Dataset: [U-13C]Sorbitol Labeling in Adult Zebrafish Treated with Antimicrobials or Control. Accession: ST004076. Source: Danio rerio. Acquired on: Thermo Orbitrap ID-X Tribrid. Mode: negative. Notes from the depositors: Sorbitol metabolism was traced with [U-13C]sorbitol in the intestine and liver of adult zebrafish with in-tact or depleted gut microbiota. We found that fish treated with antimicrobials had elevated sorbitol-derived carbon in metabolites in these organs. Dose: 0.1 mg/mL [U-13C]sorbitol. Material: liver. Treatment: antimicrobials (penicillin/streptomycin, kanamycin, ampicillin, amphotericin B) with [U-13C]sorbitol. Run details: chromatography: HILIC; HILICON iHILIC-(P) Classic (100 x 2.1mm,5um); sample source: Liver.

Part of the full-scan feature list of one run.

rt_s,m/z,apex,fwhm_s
93,174.956,3.5e4,8
93,159.066,1.6e4,15
93,78.959,4.4e3,5
93,116.035,3.2e3,10
93,203.023,3.0e3,3
93,236.076,2.4e3,1
94,158.082,4.6e3,3
94,227.094,4.1e3,11
94,140.071,2.8e3,5
94,103.040,4.3e4,3
94,180.030,2.5e4,8
94,131.071,2.2e4,15
94,147.030,8.7e3,8
94,218.006,5.2e3,8
94,134.866,3.2e3,13
94,545.279,2.6e3,3
95,553.282,4.0e3,8
95,102.056,3.5e3,5
95,96.976,3.0e3,12
95,173.424,3.0e3,5
95,132.868,7.3e3,9
96,123.902,3.1e4,16
96,103.040,4.8e4,8
96,129.056,3.2e4,16
96,125.900,1.1e4,7
96,118.993,7.9e3,5
96,116.072,4.4e3,7
96,202.028,2.7e3,6
97,228.134,2.8e3,7
97,166.054,2.5e3,6
98,193.109,3.6e3,6
98,213.077,2.7e3,16
99,101.024,1.3e4,24
99,145.050,6.9e3,10
99,106.041,3.2e3,13
100,119.031,3.4e3,3
101,182.988,3.4e4,6
101,130.087,2.0e4,26
102,121.029,1.1e4,23
102,147.030,6.3e3,2
102,145.050,5.4e3,3
102,82.041,2.6e3,4
102,83.025,1.8e4,16
102,141.013,3.6e3,4
103,127.015,5.7e3,39
104,85.030,2.4e3,3
105,175.061,1.6e4,18
105,185.009,1.2e4,15
105,144.045,5.4e3,16
106,114.936,5.7e3,5
106,88.004,2.5e3,7
107,146.966,6.1e4,11
107,102.056,4.1e3,2
108,118.993,1.3e4,33
108,82.041,5.5e3,20
108,162.982,5.3e4,181
109,82.041,3.1e3,4
110,141.013,2.6e3,4
110,119.032,5.1e3,5
111,116.072,1.1e4,20
112,127.001,5.1e3,22
113,127.002,2.7e3,5
113,239.130,2.9e3,6
114,96.970,3.2e3,5
115,356.171,1.6e4,14
115,134.894,1.0e4,26
115,612.334,6.9e3,4
115,112.987,5.4e3,12
115,258.000,4.4e3,9
115,396.087,2.5e3,5
116,143.991,1.6e4,6
116,864.576,8.6e3,15
116,616.277,4.8e3,5
116,180.034,3.7e3,3
116,111.020,3.2e3,8
116,136.891,2.5e3,21
116,176.983,4.3e3,5
116,116.972,3.7e3,8
116,629.277,2.6e3,14
117,156.991,3.3e4,35
117,76.970,2.7e4,8
117,531.323,2.6e4,4
117,113.061,9.1e3,11
117,147.030,6.7e3,3
117,130.957,3.9e3,8
117,589.258,3.4e3,8
117,173.957,3.4e3,7
117,116.973,3.1e3,10
117,113.024,2.8e3,3
117,185.119,2.6e3,6
117,140.986,2.5e3,11
117,172.958,3.9e4,8
117,151.043,1.1e4,3
117,99.006,6.1e3,10
117,444.199,5.3e3,21
117,99.925,5.1e3,21
117,553.282,4.6e3,7
117,95.980,4.4e3,9
117,108.996,4.3e3,9
117,87.004,4.1e3,7
118,98.024,4.5e3,22
118,254.961,2.9e3,3
118,183.066,2.9e3,14
118,220.064,2.8e3,18
118,101.934,2.7e3,6
118,282.252,2.7e3,4
118,742.388,2.6e3,10
118,232.979,1.4e4,7
118,223.020,1.3e4,19
118,614.306,1.1e4,11
118,105.019,6.1e3,12
118,158.054,5.5e3,18
118,271.104,5.1e3,18
118,174.992,4.0e3,8
118,416.022,3.4e3,4
118,262.075,2.8e3,5
118,238.108,2.8e3,10
118,517.311,2.6e3,11
118,99.020,2.6e3,3
119,78.959,4.9e4,15
119,147.030,9.1e3,2
119,531.344,5.6e3,10
119,114.936,4.0e3,9
119,189.076,3.0e3,17
119,114.056,2.8e3,6
119,193.086,2.6e3,9
119,531.319,3.6e4,9
119,166.054,8.5e3,15
119,169.017,7.1e3,19
119,480.310,6.5e3,12
119,123.021,3.7e3,5
119,165.019,3.4e3,21
119,596.289,2.8e3,6
119,192.050,2.7e3,4
120,270.102,6.9e4,21
120,120.038,5.0e4,4
120,119.037,4.2e4,12
120,201.025,1.3e4,21
120,105.970,1.0e4,20
120,157.006,9.7e3,13
120,535.301,7.4e3,16
120,816.576,7.1e3,13
120,548.298,5.1e3,18
120,94.990,4.7e3,5
120,146.046,4.4e3,20
120,144.038,3.2e3,6
120,105.020,3.2e3,3
120,110.025,2.9e3,19
120,261.134,2.9e3,9
120,179.054,2.9e3,5
120,237.124,2.9e3,5
120,615.310,2.8e3,6
120,219.175,2.8e3,23
120,397.352,2.8e3,5
120,185.045,2.6e3,6
120,532.340,2.6e3,9
120,158.082,2.6e3,11
120,613.303,3.1e4,17
120,156.001,3.1e4,21
120,130.944,1.2e4,17
120,232.924,5.7e3,9
120,123.980,5.2e3,8
120,518.288,3.2e3,10
120,74.025,3.1e3,19
120,310.902,3.0e3,15
120,241.072,2.7e3,13
121,156.998,2.2e4,21
121,531.264,9.4e3,5
121,865.579,4.4e3,16
121,188.100,4.2e3,7
121,186.113,3.7e3,18
121,177.093,3.3e3,7
121,197.081,2.9e3,16
121,289.101,2.5e3,6
121,180.030,2.2e4,21
121,241.144,1.1e4,16
121,265.147,8.8e3,19
121,532.279,8.5e3,17
121,192.048,7.7e3,19
121,500.285,6.3e3,12
121,349.106,6.2e3,14
121,234.975,3.6e3,9
121,817.580,3.4e3,18
121,99.009,3.0e3,5
121,244.965,3.0e3,14
121,397.186,2.7e3,15
121,115.051,2.5e3,4
122,281.248,1.2e4,21
122,500.296,6.7e3,17
122,115.040,5.7e3,2
122,189.113,5.6e3,9
122,478.293,4.0e3,6
122,341.270,3.7e3,17
122,352.105,3.1e3,6
122,269.212,3.0e3,9
122,327.233,3.0e3,6
122,527.268,2.9e3,15
122,134.047,2.8e3,6
122,353.216,2.6e3,20
122,248.973,3.3e4,22
